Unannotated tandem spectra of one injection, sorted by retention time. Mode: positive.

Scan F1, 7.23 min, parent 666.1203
102.0660 34
124.0799 39
133.0852 100
146.0931 32
155.0983 39
177.1123 60
199.1250 30
221.1381 36
243.1515 21
265.1646 17

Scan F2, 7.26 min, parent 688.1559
102.0661 39
124.0799 36
133.0853 100
146.0927 37
155.0986 39
177.1122 73
199.1257 29
221.1385 49
243.1516 22
265.1637 22

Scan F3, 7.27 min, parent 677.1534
102.0664 36
124.0802 52
133.0854 100
144.0763 20
146.0930 36
155.0984 28
177.1125 56
199.1253 28
221.1384 46
243.1506 20

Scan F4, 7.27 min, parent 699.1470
102.0664 35
124.0799 30
133.0852 100
146.0933 33
155.0985 30
177.1123 67
199.1259 29
221.1383 37
243.1514 19
265.1648 20

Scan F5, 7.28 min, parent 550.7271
102.0662 52
124.0796 51
133.0852 100
144.0758 15
146.0929 45
155.0982 37
168.1071 19
177.1121 75
199.1249 25
221.1383 32

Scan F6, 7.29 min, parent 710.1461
102.0666 27
124.0798 32
133.0853 100
146.0931 38
155.0980 38
166.0895 18
177.1120 70
199.1244 23
221.1386 37
265.1643 18

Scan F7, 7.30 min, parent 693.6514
102.0666 19
124.0792 32
133.0850 100
144.0762 23
146.0946 20
155.0985 29
177.1118 73
188.1038 25
199.1250 31
221.1381 32

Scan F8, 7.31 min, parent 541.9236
102.0662 36
124.0794 44
133.0851 100
144.0760 27
146.0931 39
155.0986 29
166.0898 25
177.1118 66
199.1246 17
221.1376 28

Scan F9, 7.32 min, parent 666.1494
102.0664 32
117.0903 24
124.0790 37
133.0855 100
146.0923 21
155.0992 23
177.1130 48
188.1015 23
221.1386 44
348.2217 20

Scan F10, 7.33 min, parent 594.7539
102.0664 47
124.0797 53
133.0852 100
146.0931 35
155.0984 33
166.0900 14
168.1069 18
177.1119 63
199.1251 23
221.1383 32

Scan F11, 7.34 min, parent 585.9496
102.0661 45
124.0797 53
133.0851 100
146.0930 37
155.0985 34
168.1066 18
177.1119 60
199.1249 24
221.1380 31
265.1647 16

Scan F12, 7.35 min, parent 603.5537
102.0663 40
124.0797 49
133.0852 100
146.0928 34
155.0982 30
166.0899 15
168.1066 16
177.1120 62
199.1252 21
221.1385 30

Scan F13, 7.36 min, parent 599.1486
102.0663 43
124.0797 53
133.0852 100
146.0931 38
155.0983 37
168.1067 19
177.1121 67
199.1252 25
221.1386 30
243.1507 16

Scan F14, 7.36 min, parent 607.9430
102.0663 48
124.0798 47
133.0851 100
146.0928 35
155.0982 31
168.1067 19
177.1121 66
199.1250 24
221.1382 29
243.1510 15

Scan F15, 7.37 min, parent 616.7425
102.0663 45
124.0798 49
133.0853 100
146.0929 37
155.0983 35
166.0903 16
168.1065 16
177.1120 63
199.1253 22
221.1382 29

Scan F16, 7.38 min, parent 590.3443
102.0663 44
124.0797 48
133.0852 100
144.0757 23
146.0927 35
155.0984 36
166.0902 25
177.1123 73
199.1250 24
221.1384 23

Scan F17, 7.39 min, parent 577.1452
102.0661 41
124.0796 42
133.0852 100
146.0933 41
155.0988 43
168.1070 18
177.1121 70
199.1252 23
221.1378 29
265.1646 15

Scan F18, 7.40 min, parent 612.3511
102.0663 41
124.0798 49
133.0852 100
146.0931 40
155.0983 31
166.0901 16
177.1123 62
199.1250 24
221.1380 33
243.1515 16

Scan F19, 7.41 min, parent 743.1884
102.0664 30
124.0803 31
133.0850 100
146.0932 29
155.0978 33
166.0910 34
177.1122 57
199.1242 23
221.1386 36
243.1523 18

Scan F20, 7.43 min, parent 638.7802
102.0660 37
124.0799 45
133.0853 100
146.0930 32
155.0986 31
168.1072 20
177.1120 64
199.1252 24
221.1384 33
243.1513 16

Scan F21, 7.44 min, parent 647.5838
102.0663 42
124.0798 49
133.0854 100
146.0931 38
155.0984 35
166.0901 20
168.1067 23
177.1122 66
199.1254 25
221.1383 30

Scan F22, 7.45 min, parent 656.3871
102.0662 41
124.0797 52
133.0853 100
146.0932 40
155.0983 31
168.1072 18
177.1122 65
188.1034 16
199.1249 22
221.1385 36

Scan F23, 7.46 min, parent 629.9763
102.0662 46
124.0794 53
133.0855 100
146.0931 42
155.0985 36
166.0905 30
168.1075 25
177.1123 74
199.1250 25
221.1384 30

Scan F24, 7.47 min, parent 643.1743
102.0659 33
124.0797 45
133.0851 100
144.0762 20
146.0934 33
155.0984 28
166.0900 19
177.1117 65
199.1249 23
221.1381 32

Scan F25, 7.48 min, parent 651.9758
102.0662 35
124.0799 48
133.0852 100
144.0760 20
146.0930 31
155.0986 25
166.0900 24
177.1115 71
199.1252 22
221.1380 33

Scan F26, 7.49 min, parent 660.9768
102.0662 42
124.0799 38
133.0854 100
146.0934 40
155.0985 27
166.0900 25
168.1065 20
177.1121 62
199.1250 26
221.1382 31

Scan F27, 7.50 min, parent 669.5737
102.0664 34
124.0796 45
133.0853 100
144.0763 19
146.0932 32
155.0986 26
168.1067 20
177.1122 51
221.1381 32
265.1639 20

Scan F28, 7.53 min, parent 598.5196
102.0662 51
124.0798 56
133.0852 100
146.0929 42
155.0983 30
168.1065 19
177.1121 62
199.1251 19
221.1381 32
309.1799 16

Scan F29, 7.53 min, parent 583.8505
102.0663 49
124.0799 57
133.0852 100
144.0762 16
146.0929 45
155.0980 32
168.1064 24
177.1120 63
199.1243 27
221.1380 31

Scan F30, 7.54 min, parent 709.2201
102.0664 33
124.0797 40
133.0853 100
144.0765 25
146.0934 28
155.0986 19
166.0898 24
168.1066 16
177.1123 60
221.1379 23

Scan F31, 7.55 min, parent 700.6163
102.0661 38
124.0800 36
133.0853 100
144.0761 17
146.0927 26
155.0988 26
166.0898 19
177.1119 57
188.1028 18
221.1382 31

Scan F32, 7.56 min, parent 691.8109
102.0662 30
124.0800 43
133.0852 100
146.0932 30
155.0978 26
166.0905 19
168.1069 17
177.1123 51
199.1248 21
221.1380 26

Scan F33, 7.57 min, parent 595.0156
102.0664 47
124.0797 60
133.0851 100
146.0932 41
155.0985 33
168.1069 16
177.1123 62
199.1248 19
221.1386 31
309.1785 53

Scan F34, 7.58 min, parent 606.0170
102.0662 52
124.0797 61
133.0852 100
144.0762 15
146.0932 39
155.0982 31
168.1066 21
177.1121 61
199.1252 18
221.1377 25

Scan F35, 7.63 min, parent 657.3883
102.0664 42
124.0799 43
133.0852 100
144.0763 18
146.0929 41
155.0981 27
168.1071 20
177.1121 66
199.1252 19
221.1385 28

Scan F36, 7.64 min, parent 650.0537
102.0662 44
124.0799 41
133.0851 100
146.0931 30
155.0981 22
166.0902 24
168.1066 22
177.1119 54
199.1252 19
221.1385 29

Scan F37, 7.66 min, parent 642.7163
102.0661 45
124.0799 45
133.0852 100
146.0931 36
155.0985 32
166.0903 18
168.1069 17
177.1120 69
199.1248 25
221.1383 27

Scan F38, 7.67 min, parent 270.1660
97.1006 8
105.0322 100
123.0431 31
141.0086 9
150.9516 11
154.9551 8
167.0234 10
179.0716 8
220.0794 9
229.0850 14

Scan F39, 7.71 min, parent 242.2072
95.0840 33
109.0998 9
152.0624 10
153.0682 12
181.0647 8
194.0950 8
196.2061 24
225.0777 10
239.0941 14
240.1015 100

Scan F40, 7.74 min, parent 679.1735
102.0661 31
124.0796 19
133.0853 41
144.0759 16
146.0926 12
166.0897 12
177.1124 15
188.1030 10
351.0840 100
352.0875 23

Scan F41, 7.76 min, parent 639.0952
102.0663 68
117.0898 11
124.0799 55
133.0851 100
144.0763 17
146.0933 32
155.0984 17
166.0896 17
168.1063 13
177.1121 39

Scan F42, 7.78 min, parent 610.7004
102.0660 90
124.0797 63
133.0852 100
144.0755 17
146.0932 38
155.0982 20
166.0894 16
168.1068 13
177.1122 41
188.1038 10

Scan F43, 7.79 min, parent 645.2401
102.0662 67
117.0901 13
124.0795 64
133.0854 100
144.0762 15
146.0936 39
155.0986 17
166.0903 20
168.1073 15
177.1120 39

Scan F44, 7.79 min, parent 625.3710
102.0664 71
124.0796 67
133.0851 100
144.0764 26
146.0929 30
155.0979 16
166.0894 17
168.1059 13
177.1120 41
188.1031 12

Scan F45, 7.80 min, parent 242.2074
152.0615 11
153.0681 8
165.0701 7
193.0879 5
194.0961 9
197.0825 5
222.0913 6
225.0786 10
239.0936 15
240.1019 100

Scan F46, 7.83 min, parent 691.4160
102.0662 51
124.0797 58
133.0852 100
144.0755 19
146.0933 29
155.0980 24
166.0900 18
168.1066 12
177.1118 45
188.1029 16

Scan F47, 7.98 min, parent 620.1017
102.0663 81
117.0902 15
124.0796 72
133.0853 100
144.0762 14
146.0932 33
155.0985 18
168.1069 14
177.1126 37
323.0524 45

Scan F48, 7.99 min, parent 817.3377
102.0659 63
124.0793 60
133.0853 100
144.0759 32
146.0936 29
155.0975 23
166.0906 20
177.1120 44
188.1026 29
221.1379 20

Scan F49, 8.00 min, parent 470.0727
106.0637 4
124.0795 11
133.0857 13
245.0781 100
246.0833 16
301.0684 15
315.0829 6
329.1830 8
329.6891 7
338.1968 7

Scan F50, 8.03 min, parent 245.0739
98.0574 51
103.0525 31
105.0685 27
120.0799 90
137.0716 28
153.8913 30
154.0725 100
168.9174 57
211.0747 33
212.0824 30

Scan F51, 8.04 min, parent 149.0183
103.0538 12
105.0568 6
107.0575 7
111.0443 20
121.0275 100
121.0581 7
122.0494 6
123.0972 6
131.0498 7
149.0223 38

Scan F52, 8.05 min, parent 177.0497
101.0023 11
105.0669 4
121.0283 52
122.0300 10
128.0618 7
149.0226 100
150.0271 5

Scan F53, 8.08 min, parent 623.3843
102.0661 74
117.0900 12
124.0797 60
133.0850 100
144.0772 19
146.0935 34
155.0981 20
166.0898 19
168.1068 13
177.1120 34

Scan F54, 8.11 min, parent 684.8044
102.0662 40
117.0898 22
124.0795 49
133.0851 100
146.0929 32
155.0984 24
168.1065 19
177.1122 64
199.1252 17
221.1387 28

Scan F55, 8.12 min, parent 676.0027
102.0661 35
117.0900 24
124.0799 52
133.0852 100
146.0930 41
155.0984 33
168.1065 24
177.1121 61
199.1256 22
221.1380 34

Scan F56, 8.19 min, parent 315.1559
105.0691 23
162.9741 27
163.0754 49
208.0527 26
212.0835 52
213.0907 27
241.1228 64
270.1483 70
282.0540 21
315.1604 100

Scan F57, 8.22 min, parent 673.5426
102.0664 40
117.0902 22
124.0796 49
133.0852 100
146.0929 36
155.0985 27
168.1066 22
177.1123 60
199.1253 19
221.1383 28

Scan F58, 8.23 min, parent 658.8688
102.0662 81
117.0901 16
124.0799 59
133.0853 100
144.0762 22
146.0931 41
155.0986 18
166.0904 15
177.1123 40
221.1381 10

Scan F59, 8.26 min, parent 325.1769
117.0693 59
120.0801 83
121.0829 8
129.0711 6
152.9470 14
166.0855 19
198.2215 16
261.1819 6
298.0439 5
325.1808 100

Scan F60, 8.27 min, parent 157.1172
96.0058 23
100.9418 22
115.0532 92
126.0457 24
127.0537 28
128.0589 46
152.0627 50
153.0674 100
154.0748 28
155.0827 46

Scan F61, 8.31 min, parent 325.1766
117.0696 63
118.0732 8
120.0796 99
130.0692 9
151.9499 9
152.9458 17
166.0861 31
198.2227 13
272.0331 8
325.1801 100

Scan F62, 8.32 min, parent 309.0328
106.0624 19
120.0787 28
128.0599 17
135.0903 72
136.9730 100
152.9449 28
155.0866 27
170.9560 18
228.1012 19
270.1496 53

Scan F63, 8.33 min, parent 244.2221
98.0579 37
120.0805 82
135.0445 30
154.0745 32
167.0848 21
172.1115 24
198.2228 100
211.0782 26
213.0890 29
241.1066 24

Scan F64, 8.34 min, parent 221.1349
104.0511 10
121.0281 28
134.9538 20
146.0588 41
149.0225 100
150.0248 13
165.0549 10
169.0365 14
174.0284 11
191.0860 18

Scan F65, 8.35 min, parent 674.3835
102.0663 56
117.0902 13
124.0798 45
133.0851 100
144.0762 15
146.0928 25
155.0980 14
166.0904 12
168.1066 14
177.1120 41

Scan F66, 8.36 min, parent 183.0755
115.0531 100
128.0606 88
129.0683 39
141.0692 26
152.0612 43
153.0691 82
154.0767 38
155.0599 40
155.0853 81
165.0700 68

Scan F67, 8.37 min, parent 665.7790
102.0662 57
117.0901 17
124.0797 50
133.0854 100
144.0760 20
146.0929 29
155.0983 15
166.0903 21
168.1066 11
177.1119 40

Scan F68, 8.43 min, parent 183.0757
115.0532 95
128.0610 45
129.0692 72
152.0609 32
153.0697 62
154.0767 54
155.0596 43
155.0848 76
165.0695 100
181.0649 31

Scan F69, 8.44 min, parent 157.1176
113.0698 19
115.0531 99
126.0479 30
127.0537 22
128.0612 100
129.0702 33
130.0632 19
153.0699 67
155.0597 52
155.0849 78

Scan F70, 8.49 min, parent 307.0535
95.0844 4
106.0637 26
118.0640 38
135.0909 100
136.0938 8
199.1801 14
203.1540 9
209.1171 4
227.1751 6
248.1752 10

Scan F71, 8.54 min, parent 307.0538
106.0641 34
118.0645 48
135.0912 100
136.0952 9
136.9738 13
199.1817 13
203.1556 11
209.1180 12
227.1784 7
248.1750 18

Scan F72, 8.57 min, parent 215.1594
98.0592 100
114.0898 55
120.0045 36
136.9299 29
138.0132 29
138.1270 79
139.1314 33
146.0247 30
191.0859 69
204.0421 33

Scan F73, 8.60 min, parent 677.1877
102.0663 66
117.0901 16
124.0799 52
133.0851 100
144.0763 20
146.0927 34
155.0987 16
166.0898 21
177.1121 37
188.1029 13

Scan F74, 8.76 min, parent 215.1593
103.0532 18
107.0481 100
115.0541 19
128.0613 15
135.0440 28
152.0611 60
165.0699 72
166.0753 20
167.0855 30
176.0618 24

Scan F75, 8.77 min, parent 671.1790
102.0661 56
117.0907 16
124.0798 52
133.0853 100
146.0931 30
155.0983 18
166.0897 17
177.1118 31
221.1387 11
671.1840 18

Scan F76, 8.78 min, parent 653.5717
102.0660 69
124.0797 56
133.0856 100
146.0925 40
177.1120 50
255.1382 36
292.1213 37
651.3697 27
651.5424 27
653.5754 29

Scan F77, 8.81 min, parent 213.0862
103.0532 31
107.0480 100
128.0611 17
135.0433 57
152.0616 71
165.0701 64
166.0767 20
167.0849 30
176.0618 19
177.0692 20

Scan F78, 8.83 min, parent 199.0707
98.0590 23
115.0530 44
124.1113 23
128.0599 31
152.0614 100
153.0683 42
155.0828 22
165.0718 31
169.1329 25
181.0640 26

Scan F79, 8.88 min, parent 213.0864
98.0589 28
107.0480 100
129.0684 23
135.0434 56
152.0609 46
154.0732 20
165.0697 51
167.0838 23
176.0628 23
177.0700 16

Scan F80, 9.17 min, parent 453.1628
98.9868 4
101.0689 100
102.0741 4
107.0481 4
182.1516 6
196.1726 4
227.1758 56
241.1915 91
242.1930 16
453.1659 7

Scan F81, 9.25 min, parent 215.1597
98.0581 63
102.9293 41
128.0601 40
135.0433 40
141.0664 47
146.0590 100
152.0607 65
154.0735 56
165.0707 98
184.1507 36

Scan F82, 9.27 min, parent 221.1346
101.9483 39
115.0524 61
118.9229 31
121.0393 29
134.9560 87
146.0601 39
149.0231 65
189.0681 35
191.0859 100
202.1878 30

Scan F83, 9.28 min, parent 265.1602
107.0476 35
123.0425 12
135.0429 50
152.0617 28
166.0780 12
167.0855 26
178.0761 10
195.0799 12
213.0908 100
214.0947 14

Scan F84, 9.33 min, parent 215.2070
98.0600 40
103.0839 24
105.0526 22
114.0910 32
114.9680 22
134.9570 40
157.0736 24
190.9927 25
191.0858 44
215.2097 100

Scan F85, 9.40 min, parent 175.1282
101.0016 100
115.0514 34
116.0040 50
117.0682 46
127.0536 25
130.0794 29
153.0222 24
155.0716 27
157.0305 30
159.0702 25

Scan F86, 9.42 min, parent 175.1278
96.0793 17
98.9932 18
101.0014 100
115.0519 29
128.0605 29
129.0703 21
133.0744 25
155.0602 18
158.9730 17
171.0986 22

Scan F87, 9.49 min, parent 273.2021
95.0848 35
105.0680 100
115.0533 28
123.0427 41
131.0483 27
150.9984 28
167.0618 26
168.0616 37
204.0895 25
247.1779 29

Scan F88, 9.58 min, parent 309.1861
95.0479 9
108.9940 10
118.0665 10
119.0841 13
120.0043 13
136.9740 100
152.9449 27
200.9165 10
226.8741 10
246.0928 10

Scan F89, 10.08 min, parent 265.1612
98.9827 100
105.0718 11
112.0274 10
133.9702 13
152.0702 11
180.9123 10
185.1234 10
191.0853 16
220.0881 17
263.1601 11

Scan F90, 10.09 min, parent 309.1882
118.9189 23
136.9733 72
142.9419 27
144.0912 25
152.9444 33
186.0716 27
229.2284 100
259.0595 25
266.1093 25
281.1268 23

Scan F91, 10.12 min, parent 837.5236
102.0660 50
117.0903 33
124.0797 37
133.0856 100
144.0760 23
146.0927 26
177.1124 30
243.1349 25
356.2177 67
455.2863 34

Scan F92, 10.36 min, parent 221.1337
113.0474 18
118.0388 22
134.9574 26
134.9798 17
146.0605 20
146.9953 23
161.0939 24
165.0696 23
191.0856 100
192.0906 29

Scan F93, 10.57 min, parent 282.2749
191.0854 54
192.0931 89
193.0969 13
202.0780 14
203.0832 21
204.0916 12
205.1015 17
219.0787 11
220.0876 100
221.0934 18

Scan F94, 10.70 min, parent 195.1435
98.0596 100
107.0473 24
116.9733 18
117.0593 17
124.1112 36
127.0842 16
135.0458 22
139.0502 18
154.0732 27
169.1337 38

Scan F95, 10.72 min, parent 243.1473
97.9932 31
98.0598 90
103.0559 34
113.0696 34
120.0795 100
154.0720 46
167.0665 26
186.2214 31
196.1070 26
240.1059 35

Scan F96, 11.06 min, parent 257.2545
95.0852 2
121.0981 2
200.2371 49
201.2390 3
257.2581 100

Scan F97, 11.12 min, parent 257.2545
95.0831 8
97.0979 10
115.0507 8
118.9203 10
151.1474 8
167.0721 28
198.1825 9
200.2383 100
201.2402 20
232.1195 11

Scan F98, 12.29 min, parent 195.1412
98.0582 100
107.0457 19
124.1109 15
125.0703 13
135.0443 25
154.0717 25
155.0825 14
159.0717 12
176.9929 11
177.0175 14

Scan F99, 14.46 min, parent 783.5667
133.0851 4
144.0761 3
301.1412 4
393.2971 100
394.3000 21
413.2654 57
414.2698 13

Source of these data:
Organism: Photorhabdus or Xenorhabdus
Mass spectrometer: impact
Preparation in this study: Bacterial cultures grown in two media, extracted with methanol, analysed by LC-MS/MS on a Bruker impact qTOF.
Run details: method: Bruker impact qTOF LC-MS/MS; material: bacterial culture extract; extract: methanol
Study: PhotoXeno Thai screen
Repository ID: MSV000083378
